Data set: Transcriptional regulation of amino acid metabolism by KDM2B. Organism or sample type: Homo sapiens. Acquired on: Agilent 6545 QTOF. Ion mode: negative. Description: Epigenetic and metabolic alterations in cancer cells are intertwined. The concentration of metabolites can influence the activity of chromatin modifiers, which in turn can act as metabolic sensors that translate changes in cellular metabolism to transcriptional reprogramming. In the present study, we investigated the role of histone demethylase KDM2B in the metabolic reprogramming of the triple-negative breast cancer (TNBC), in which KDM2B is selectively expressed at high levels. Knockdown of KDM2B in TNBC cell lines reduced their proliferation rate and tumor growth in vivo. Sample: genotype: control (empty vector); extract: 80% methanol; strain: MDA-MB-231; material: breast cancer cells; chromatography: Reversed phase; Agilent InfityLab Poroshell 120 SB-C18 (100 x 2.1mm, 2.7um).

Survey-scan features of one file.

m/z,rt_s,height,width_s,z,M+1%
231.044,221,3.6e5,4,1,10
185.056,221,2.5e5,4,1,9
197.056,221,1.3e5,4,1,9
287.034,221,1.5e5,4,-,-
438.152,221,7.1e4,4,1,19
114.055,222,9.0e4,4,-,-
520.100,222,8.2e4,9,2,42
277.086,222,4.0e4,4,-,-
190.017,222,1.8e5,4,-,-
417.109,222,1.3e5,4,1,18
112.039,222,5.2e4,6,-,-
352.875,222,4.0e4,5,-,-
165.020,224,1.2e5,37,-,-
221.851,224,5.0e4,42,-,-
223.848,224,4.9e4,39,-,-
329.099,225,6.8e4,4,-,-
162.838,225,6.6e4,58,-,-
283.069,225,3.9e4,4,-,-
178.024,225,3.8e4,36,-,-
376.119,226,9.8e4,5,1,17
358.126,227,1.7e5,3,1,18
233.096,227,1.7e5,3,-,-
476.147,227,3.9e4,5,-,-
595.150,227,6.6e4,4,1,29
477.166,227,4.2e4,4,1,18
387.225,227,4.1e4,4,1,23
481.108,228,1.6e5,4,1,19
190.001,228,9.9e4,3,-,-
369.178,228,6.9e4,4,1,16
117.054,229,3.4e5,4,-,-
100.007,229,1.4e5,173,-,-
144.034,229,1.3e5,70,-,-
289.058,229,1.0e5,193,-,-
310.002,229,8.3e4,7,-,-
98.948,229,6.3e4,7,-,-
160.029,229,4.9e4,50,-,-
209.028,229,4.9e4,5,-,-
374.158,229,4.5e4,4,1,17
300.047,229,4.3e4,3,-,-
405.600,229,4.1e4,3,-,-
231.087,229,4.1e4,9,-,-
284.001,229,3.8e4,6,-,-
217.035,230,2.5e5,4,-,-
180.066,230,2.1e5,4,1,10
190.018,230,2.0e5,2,-,-
294.030,230,1.9e5,5,1,11
214.072,230,1.9e5,4,-,-
190.998,230,1.9e5,8,-,-
161.025,230,1.7e5,105,-,-
262.038,230,1.6e5,5,-,-
203.034,230,1.3e5,8,-,-
146.025,230,1.2e5,108,-,-
263.034,230,1.1e5,8,1,23
202.038,230,1.0e5,4,-,-
261.042,230,1.0e5,8,-,-
329.151,230,9.8e4,4,1,20
189.018,230,9.7e4,4,-,-
210.077,230,9.6e4,5,-,-
222.030,230,9.5e4,6,-,-
429.076,230,9.2e4,4,1,19
734.126,230,8.6e4,6,1,32
234.025,230,8.6e4,7,-,-
351.133,230,8.0e4,4,1,18
196.061,230,7.5e4,3,-,-
492.247,230,7.3e4,3,1,26
188.021,230,7.1e4,5,-,-
216.038,230,6.3e4,4,-,-
212.092,230,6.2e4,4,-,-
413.104,230,6.1e4,5,1,27
278.082,230,5.5e4,2,-,-
248.033,230,5.2e4,5,-,-
318.010,230,4.9e4,7,-,-
277.086,230,4.7e4,4,-,-
268.063,230,4.4e4,4,-,-
187.060,230,4.1e4,35,-,-
301.104,230,4.1e4,3,-,-
149.006,230,3.8e4,12,-,-
175.005,231,2.9e5,3,-,-
291.102,231,1.5e5,3,1,14
235.022,231,7.3e4,5,-,-
200.048,231,7.3e4,4,-,-
135.009,231,4.7e4,107,-,-
406.048,231,4.1e4,6,1,13
244.130,231,1.5e5,4,-,-
133.030,231,9.2e4,277,-,-
241.011,231,3.8e4,52,-,-
509.139,232,7.3e4,4,1,25
328.115,232,6.2e4,4,-,-
665.155,233,6.5e4,4,1,29
306.076,234,1.1e5,5,-,-
511.111,234,9.2e4,4,1,24
99.007,234,5.1e4,6,-,-
235.073,235,2.2e5,4,-,-
201.124,235,4.4e4,4,-,-
258.146,236,4.5e4,4,-,-
379.162,236,3.8e4,4,1,21
330.168,236,6.0e4,4,1,17
265.083,237,3.3e5,3,1,12
509.139,238,9.1e4,4,1,20
247.112,239,2.0e5,4,-,-
189.021,239,3.6e4,14,-,-
449.134,240,4.1e4,5,-,-
147.010,241,1.2e5,36,-,-
223.848,241,4.7e4,11,-,-
205.839,241,3.9e4,12,-,-
198.936,242,1.2e5,69,-,-
331.178,242,4.7e4,3,1,20
587.341,242,4.1e4,3,1,26
287.088,244,1.3e5,4,-,-
253.096,244,5.5e4,4,-,-
470.226,245,6.1e4,4,1,22
179.034,245,1.4e5,10,1,10
330.168,245,8.2e4,4,-,-
334.079,245,8.1e4,4,-,-
587.269,245,5.9e4,3,1,27
187.108,245,5.8e4,3,-,-
280.107,246,1.1e5,4,-,-
444.121,246,3.7e4,4,1,15
231.135,247,4.6e4,3,-,-
454.091,247,8.2e4,4,1,15
99.007,247,4.9e4,25,-,-
563.144,247,4.6e4,4,1,21
394.125,247,4.1e4,4,1,25
306.076,248,2.9e5,4,1,12
359.092,248,9.9e4,4,1,17
406.093,248,8.6e4,7,-,-
228.051,248,4.0e4,4,-,-
143.070,248,2.1e5,5,-,-
187.060,248,6.0e4,12,-,-
259.130,249,1.9e5,5,-,-
362.101,249,1.2e5,8,1,18
236.093,249,9.8e4,8,-,-
317.099,250,3.2e5,4,1,14
276.146,250,3.5e5,4,1,14
206.049,250,1.3e5,4,-,-
188.092,250,1.2e5,4,-,-
266.116,250,6.9e4,4,1,12
232.155,250,5.9e4,4,-,-
230.013,251,1.7e5,4,-,-
437.168,252,3.5e5,4,1,21
392.114,252,4.6e4,5,1,18
309.109,253,1.2e5,4,1,14
441.163,253,7.2e4,3,1,19
231.044,253,2.6e5,4,1,11
185.056,253,1.7e5,4,1,7
197.056,253,8.7e4,4,1,9
543.140,253,4.2e4,4,1,32
180.032,254,1.2e5,5,-,-
144.034,254,9.9e4,48,-,-
193.016,254,7.2e4,147,-,-
190.928,254,1.4e5,35,-,-
334.079,254,6.7e4,4,-,-
225.088,255,1.7e5,4,1,12
447.211,256,8.7e4,5,1,22
450.120,256,5.6e4,5,1,19
381.131,256,4.2e4,4,-,-
306.076,257,5.6e4,3,-,-
413.114,257,4.5e4,4,1,20
186.076,258,4.5e4,4,-,-
355.097,259,9.4e4,4,1,18
158.081,259,7.7e4,3,-,-
269.112,259,6.9e4,4,-,-
249.063,259,5.9e4,3,-,-
239.098,259,4.2e4,4,-,-
237.101,259,1.2e5,4,-,-
477.166,259,4.3e4,4,1,23
343.097,260,3.4e5,4,1,15
702.368,260,7.6e4,4,1,39
523.168,260,4.8e4,4,1,27
594.163,260,4.5e4,4,1,24
231.087,260,3.9e4,5,-,-
236.093,261,2.3e5,5,-,-
481.108,263,3.3e5,4,1,18
221.093,263,1.8e5,4,1,13
194.035,263,1.8e5,222,-,-
218.030,263,1.5e5,23,-,-
352.065,263,9.0e4,4,1,16
236.059,265,8.1e4,2,-,-
258.146,265,5.5e4,4,-,-
291.102,265,5.2e4,4,-,-
252.054,265,5.1e4,5,-,-
306.045,265,4.5e4,8,-,-
202.072,265,9.9e4,3,-,-
267.112,265,6.8e4,4,1,12
331.152,266,6.8e4,6,1,15
318.109,267,5.4e4,4,1,20
221.851,267,4.9e4,19,-,-
667.173,267,9.3e4,4,1,29
261.055,269,1.3e5,5,-,-
117.018,270,1.4e5,64,-,-
295.107,270,4.5e4,4,-,-
478.241,272,3.6e5,3,1,23
147.029,272,1.0e5,4,-,-
201.801,272,7.7e4,59,-,-
314.135,272,6.9e4,3,-,-
308.099,272,5.3e4,6,-,-
401.121,272,4.0e4,4,-,-
271.048,272,3.7e4,36,-,-
193.815,272,3.7e4,61,-,-
199.804,273,3.2e5,65,-,-
276.062,273,2.9e5,5,1,14
88.039,273,2.9e5,4,-,-
471.197,273,1.9e5,3,1,19
243.103,273,1.8e5,4,-,-
444.203,273,1.6e5,3,-,-
382.939,273,1.4e5,5,-,-
288.107,273,1.0e5,5,-,-
226.088,273,9.8e4,4,-,-
301.109,273,9.5e4,4,-,-
470.200,273,9.5e4,3,-,-
331.117,273,7.0e4,5,-,-
290.105,273,6.0e4,5,-,-
396.047,273,4.9e4,3,-,-
493.561,273,4.7e4,3,-,-
206.045,273,4.3e4,5,-,-
357.114,273,3.8e4,5,-,-
322.095,273,3.8e4,4,-,-
402.117,273,3.8e4,5,-,-
464.225,273,2.5e5,3,1,22
344.147,273,1.8e5,4,1,17
342.968,273,1.6e5,4,-,-
264.109,273,1.2e5,4,-,-
348.061,273,1.2e5,5,1,11
344.966,273,1.0e5,4,-,-
280.076,273,9.4e4,5,-,-
404.941,273,8.3e4,6,-,-
318.029,273,8.0e4,5,-,-
320.116,273,7.1e4,4,1,22
103.039,273,6.6e4,4,-,-
98.948,273,5.9e4,11,-,-
475.151,273,5.7e4,5,-,-
294.120,273,5.2e4,4,-,-
306.992,273,4.7e4,3,-,-
358.110,273,4.2e4,5,-,-
521.167,273,4.2e4,4,-,-
652.212,274,7.1e4,3,1,31
406.938,274,7.1e4,6,1,19
130.086,274,7.4e4,4,-,-
372.141,274,7.0e4,6,-,-
231.087,274,5.2e4,6,-,-
227.103,275,2.0e5,5,1,14
306.076,275,1.9e5,6,-,-
492.186,275,7.9e4,4,-,-
360.087,276,4.7e4,4,1,21
147.010,277,1.0e5,15,-,-
205.839,277,3.8e4,25,-,-
279.084,278,8.2e4,3,-,-
380.183,279,2.7e5,3,1,20
161.025,279,9.7e4,7,-,-
541.161,279,5.2e4,4,1,31
102.955,279,7.8e4,25,-,-
92.927,279,5.4e4,96,-,-
116.034,280,1.1e5,86,-,-
220.098,280,9.8e4,4,-,-
146.026,280,7.2e4,25,-,-
161.045,281,1.2e5,3,-,-
185.056,282,2.3e5,5,1,7
197.056,282,1.2e5,6,1,9
357.090,282,1.5e5,4,1,13
229.155,282,6.4e4,3,-,-
267.021,282,6.1e4,5,1,10
358.198,282,3.9e4,4,1,19
381.131,282,3.8e4,3,-,-
303.066,283,1.4e5,4,-,-
233.096,283,3.4e5,4,-,-
781.254,283,3.8e4,4,1,36
207.931,284,3.7e4,52,-,-
364.152,284,9.8e4,4,1,14
161.025,284,8.4e4,17,-,-
481.108,284,7.6e4,4,1,17
536.237,285,4.3e4,3,1,27
467.111,285,3.7e4,4,1,16
127.039,286,1.0e5,5,-,-
259.049,286,3.8e4,4,-,-
206.049,287,5.0e4,4,-,-
204.017,287,1.1e5,15,-,-
343.130,287,3.7e4,3,1,20
192.033,287,6.1e4,6,-,-
223.848,289,5.6e4,23,-,-
221.851,289,5.4e4,23,-,-
332.126,289,4.2e4,4,-,-
229.882,289,3.7e4,23,-,-
822.403,290,7.2e4,4,1,52
98.948,290,4.3e4,4,-,-
149.027,290,4.0e4,3,-,-
204.087,290,3.0e5,4,-,-
380.146,291,7.7e4,4,-,-
454.645,291,5.5e4,5,2,38
489.129,291,4.6e4,4,1,19
287.081,291,3.9e4,4,-,-
432.108,292,9.0e4,11,-,-
168.835,292,4.1e4,64,-,-
249.020,292,3.8e4,25,-,-
258.146,293,2.6e5,4,-,-
305.082,293,1.6e5,3,-,-
567.917,293,1.6e5,155,-,-
385.257,293,7.1e4,4,1,17
321.076,293,3.8e4,5,-,-
204.017,293,1.2e5,6,-,-
295.097,294,3.0e5,4,1,10
309.113,294,1.5e5,5,1,13
381.131,294,7.1e4,4,-,-
314.092,294,5.1e4,3,-,-
190.001,295,5.3e4,8,-,-
232.064,295,6.7e4,6,-,-
355.097,295,5.6e4,4,1,20
99.007,295,4.9e4,24,-,-
154.086,295,3.7e4,6,-,-
382.101,296,1.5e5,4,1,16
502.252,296,1.5e5,4,1,24
165.021,296,1.4e5,106,-,-
207.931,297,3.8e4,127,-,-
390.134,297,6.1e4,4,1,19
162.838,297,8.7e4,26,-,-
491.183,297,7.4e4,3,1,21
190.928,298,1.5e5,26,-,-
160.841,298,8.5e4,26,-,-
170.832,298,5.4e4,66,-,-
143.070,300,1.7e5,5,-,-
421.173,300,7.0e4,4,1,20
585.327,300,6.3e4,4,1,30
434.214,300,5.2e4,4,1,20
230.069,300,4.0e4,4,-,-
187.060,300,1.4e5,5,-,-
365.136,301,1.8e5,5,1,21
220.029,301,8.6e4,6,-,-
349.013,301,8.4e4,5,1,17
188.022,301,6.7e4,34,-,-
287.045,301,6.3e4,5,-,-
491.126,301,4.1e4,3,1,34
391.199,301,3.9e4,3,1,14
429.154,301,2.5e5,4,1,23
116.049,301,1.7e5,3,-,-
190.018,301,1.3e5,7,-,-
147.029,301,1.1e5,9,-,-
144.065,301,8.6e4,2,-,-
161.045,301,8.4e4,6,-,-
301.060,301,8.1e4,4,-,-
142.065,301,5.4e4,4,-,-
401.113,301,4.2e4,5,1,26
445.128,301,3.8e4,4,1,29
221.093,302,1.4e5,4,1,12
231.087,302,1.3e5,7,-,-
333.040,302,1.1e5,5,1,16
279.021,302,4.1e4,2,-,-
354.536,302,3.8e4,4,-,-
261.042,302,3.2e5,8,-,-
235.022,302,7.0e4,31,-,-
189.018,302,6.7e4,116,-,-
337.104,304,5.5e4,4,1,16
98.948,304,4.5e4,4,-,-
364.152,305,1.0e5,4,-,-
161.025,305,8.1e4,16,-,-
291.102,305,8.8e4,4,-,-
268.083,305,6.0e4,4,-,-
316.151,306,1.4e5,4,-,-
401.168,306,9.8e4,4,1,16
293.151,306,1.8e5,4,1,16
197.807,307,3.7e5,34,-,-
195.810,307,3.0e5,33,-,-
199.804,307,1.8e5,34,-,-
317.136,307,8.2e4,4,1,13
145.030,308,2.6e5,55,-,-
201.801,308,3.7e4,34,-,-
229.156,309,1.6e5,4,1,12
481.195,310,3.8e4,3,1,27
229.882,310,3.8e4,30,-,-
235.926,310,6.8e4,229,-,-
214.072,310,3.7e4,4,-,-
305.049,311,7.7e4,18,-,-
232.064,311,5.3e4,10,-,-
330.168,311,3.7e4,4,-,-
345.178,312,1.7e5,4,1,16
249.038,312,8.9e4,4,-,-
390.135,312,5.8e4,4,1,21
295.061,312,5.5e4,4,-,-
135.044,312,5.3e4,3,-,-
294.064,312,4.1e4,4,-,-
146.938,313,8.6e4,10,-,-
171.011,314,9.0e4,5,-,-
309.113,315,1.6e5,4,1,10
318.167,315,1.2e5,4,-,-
176.025,315,9.7e4,17,-,-
355.097,315,5.8e4,8,-,-
272.162,315,5.5e4,4,-,-
301.096,315,4.8e4,4,-,-
308.139,315,4.3e4,4,-,-
504.214,316,1.1e5,4,1,25
176.036,316,8.9e4,6,-,-
158.081,317,8.6e4,5,-,-
319.097,318,1.1e5,3,-,-
221.851,318,5.5e4,29,-,-
227.103,319,1.7e5,4,1,13
99.044,319,1.2e5,4,-,-
382.108,319,5.9e4,5,1,20
223.848,319,5.2e4,30,-,-
146.938,320,8.7e4,3,-,-
487.252,321,4.5e4,4,1,17
329.091,321,4.4e4,4,-,-
346.162,321,4.2e4,4,-,-
